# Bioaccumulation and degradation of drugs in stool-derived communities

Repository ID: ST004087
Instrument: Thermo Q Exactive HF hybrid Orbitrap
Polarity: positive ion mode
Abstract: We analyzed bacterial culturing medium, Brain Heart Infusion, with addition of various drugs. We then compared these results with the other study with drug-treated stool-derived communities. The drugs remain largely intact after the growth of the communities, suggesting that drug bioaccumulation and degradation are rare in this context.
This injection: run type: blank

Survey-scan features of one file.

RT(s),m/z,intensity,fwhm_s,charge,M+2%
127,141.003,3.1e4,3,-,-
127,60.058,6.7e5,7,-,-
127,214.080,2.1e5,5,-,-
127,91.055,1.7e5,27,-,-
127,196.081,7.7e4,2,-,-
127,119.084,4.3e4,5,-,-
127,181.122,4.2e4,3,-,-
127,151.087,3.9e4,11,-,-
128,235.119,4.2e5,3,1,-
128,137.071,5.3e4,22,-,-
128,221.138,5.3e4,13,-,-
128,208.127,4.6e4,3,-,-
128,196.155,4.1e4,5,-,-
128,272.143,8.2e4,11,-,-
128,196.121,6.8e4,9,-,-
128,304.916,5.3e4,3,-,-
128,100.040,4.9e4,5,-,-
128,152.995,4.1e4,3,-,-
128,134.045,4.0e4,7,-,-
128,184.108,3.8e4,5,-,-
128,300.201,3.6e4,3,-,-
128,171.959,2.8e4,2,-,-
129,214.101,1.7e5,4,-,-
129,171.138,5.9e4,8,-,-
129,188.978,5.3e4,3,-,-
129,72.082,4.5e4,5,-,-
129,148.097,4.5e4,7,-,-
129,165.102,4.3e4,4,-,-
129,197.001,3.8e4,3,-,-
129,126.066,3.7e4,3,-,-
129,99.092,3.2e4,3,-,-
129,293.196,3.1e4,4,-,-
129,252.189,3.0e4,5,-,-
129,117.102,6.6e4,10,-,-
129,149.117,4.6e4,4,-,-
129,131.082,4.4e4,5,-,-
129,245.129,4.3e4,7,-,-
129,153.066,4.1e4,5,-,-
129,179.143,3.6e4,6,-,-
129,345.848,1.0e5,10,-,-
129,176.139,7.0e4,10,-,-
129,126.091,4.1e4,3,-,-
129,185.983,2.8e4,3,-,-
130,214.034,1.2e5,7,-,-
130,295.871,7.7e4,26,-,-
130,322.883,5.8e4,14,-,-
130,145.122,5.2e4,16,-,-
130,370.858,5.0e4,9,-,-
130,184.990,4.5e4,5,-,-
130,158.972,3.5e4,3,-,-
130,152.082,3.5e4,11,-,-
130,84.081,6.9e5,5,-,-
130,198.177,1.7e5,16,-,-
130,116.082,7.8e4,38,-,-
130,76.076,7.0e4,4,-,-
130,167.082,5.3e4,25,-,-
130,100.933,3.7e4,6,-,-
130,347.845,3.1e4,3,-,-
131,319.888,6.1e4,16,-,-
131,128.082,5.7e4,17,-,-
131,97.065,4.9e4,7,-,-
131,197.167,4.8e4,12,-,-
131,90.977,4.5e4,7,-,-
131,183.982,4.3e4,5,-,-
131,306.862,3.8e4,3,-,-
131,198.134,3.3e4,18,-,-
131,72.938,5.2e4,3,-,-
131,213.214,4.3e4,6,-,-
131,249.206,4.1e4,7,-,-
131,111.044,3.3e4,4,-,-
131,149.940,3.2e4,5,-,-
131,304.248,3.0e4,5,-,-
131,170.961,9.1e4,8,-,-
131,196.118,6.4e4,7,-,-
131,138.066,6.2e4,22,-,-
132,174.953,4.5e5,19,-,-
132,308.858,2.7e5,7,-,-
132,150.113,1.7e5,7,-,-
132,277.860,7.3e4,23,-,-
132,312.854,5.9e4,8,-,-
132,335.819,5.4e4,3,-,-
132,75.056,5.1e4,16,-,-
132,171.959,4.8e4,5,-,-
132,681.484,3.9e4,3,-,-
132,157.134,3.8e4,6,-,-
132,310.855,1.5e5,5,-,-
132,298.829,1.0e5,4,-,-
132,300.826,8.2e4,4,-,-
132,171.138,5.3e4,15,-,-
132,330.170,5.2e4,3,-,-
132,88.022,5.0e4,10,-,-
132,413.762,5.0e4,2,-,-
132,173.960,4.7e4,11,-,-
132,96.922,4.6e4,3,-,-
132,239.149,4.5e4,7,-,-
132,238.165,2.9e4,8,-,-
133,129.041,1.4e5,2,-,-
133,77.039,1.2e5,3,-,-
133,196.220,7.0e4,27,-,-
133,132.110,6.5e4,8,-,-
133,328.011,5.5e4,4,-,-
133,228.069,5.2e4,19,-,-
133,153.091,4.9e4,9,-,-
133,138.055,4.7e4,9,-,-
133,140.071,4.4e4,13,-,-
133,372.760,4.2e4,2,-,-
133,118.069,4.0e4,4,-,-
133,183.102,3.9e4,6,-,-
133,198.236,3.8e4,17,-,-
133,104.053,3.7e4,3,-,-
133,125.096,3.4e4,2,-,-
133,87.064,3.1e4,5,-,-
133,79.034,2.6e4,2,-,-
133,186.930,2.0e5,3,-,-
133,353.829,1.9e5,3,-,-
133,312.803,1.1e5,3,-,-
133,251.889,7.7e4,5,-,-
133,365.806,6.9e4,2,-,-
133,440.673,6.7e4,3,-,-
133,377.783,5.4e4,2,-,-
133,357.825,5.0e4,3,-,-
133,79.990,4.8e4,6,-,-
133,339.857,4.6e4,5,-,-
133,206.067,4.4e4,2,-,-
133,205.862,4.1e4,2,-,-
133,566.570,4.0e4,3,-,-
133,209.154,3.4e4,5,-,-
133,141.102,3.3e4,3,-,-
134,184.933,2.8e5,3,-,-
134,351.832,1.6e5,2,-,-
134,189.888,1.1e5,4,-,-
134,355.827,1.1e5,2,-,-
134,214.145,1.0e5,5,-,-
134,191.885,9.0e4,4,-,-
134,214.070,8.0e4,5,-,-
134,314.800,6.4e4,2,-,-
134,263.025,6.0e4,4,-,-
134,196.910,5.6e4,2,-,-
134,360.782,5.4e4,3,-,-
134,367.804,5.3e4,2,-,-
134,363.809,4.5e4,2,-,-
134,212.092,4.0e4,2,-,-
134,339.345,3.6e4,3,-,-
134,112.040,3.4e4,3,-,-
134,140.997,3.2e4,4,-,-
134,180.102,5.6e5,2,-,-
134,229.907,1.0e5,5,-,-
134,310.806,8.1e4,3,-,-
134,438.676,6.6e4,2,-,-
134,150.027,5.2e4,15,-,-
134,230.915,5.0e4,3,-,-
134,177.149,4.6e4,21,-,-
134,214.080,1.8e5,3,-,-
134,360.829,1.1e5,4,-,-
134,358.785,7.6e4,4,-,-
134,362.827,7.4e4,4,-,-
134,194.081,7.3e4,30,-,-
134,80.948,6.1e4,5,-,-
134,196.156,5.7e4,5,-,-
134,270.933,5.6e4,6,-,-
134,212.165,4.2e4,5,-,-
134,172.097,4.2e4,5,-,-
134,109.101,4.0e4,5,-,-
134,324.780,3.8e4,2,-,-
134,184.133,3.5e4,10,-,-
134,235.169,3.3e4,4,-,-
135,131.930,2.0e5,12,-,-
135,214.101,1.7e5,2,-,-
135,196.161,1.0e5,18,-,-
135,214.074,9.9e4,3,-,-
135,133.927,6.6e4,23,-,-
135,356.788,5.4e4,3,-,-
135,151.112,4.7e4,5,-,-
135,179.128,3.6e4,3,-,-
135,223.097,3.0e4,7,-,-
135,199.105,5.0e5,2,-,-
135,198.177,1.5e5,14,-,-
135,139.073,1.2e5,2,-,-
135,385.350,5.6e4,3,-,-
135,536.165,5.5e4,13,-,-
135,73.065,4.9e4,4,-,-
135,108.081,4.1e4,4,-,-
135,140.082,4.1e4,9,-,-
135,152.128,3.9e4,4,-,-
135,322.883,3.4e4,3,-,-
135,148.112,2.9e4,3,-,-
135,354.932,2.7e4,2,-,-
136,60.058,2.6e5,8,-,-
136,196.180,1.3e5,35,-,-
136,345.848,8.8e4,4,-,-
136,132.108,8.3e4,21,-,-
136,190.967,6.3e4,23,-,-
136,163.146,6.1e4,2,-,-
136,132.066,5.6e4,12,-,-
136,316.891,5.5e4,3,-,-
136,80.021,5.3e4,23,-,-
136,186.185,5.2e4,19,-,-
136,319.889,4.2e4,3,-,-
136,152.047,4.1e4,3,-,-
136,196.187,4.0e4,3,-,-
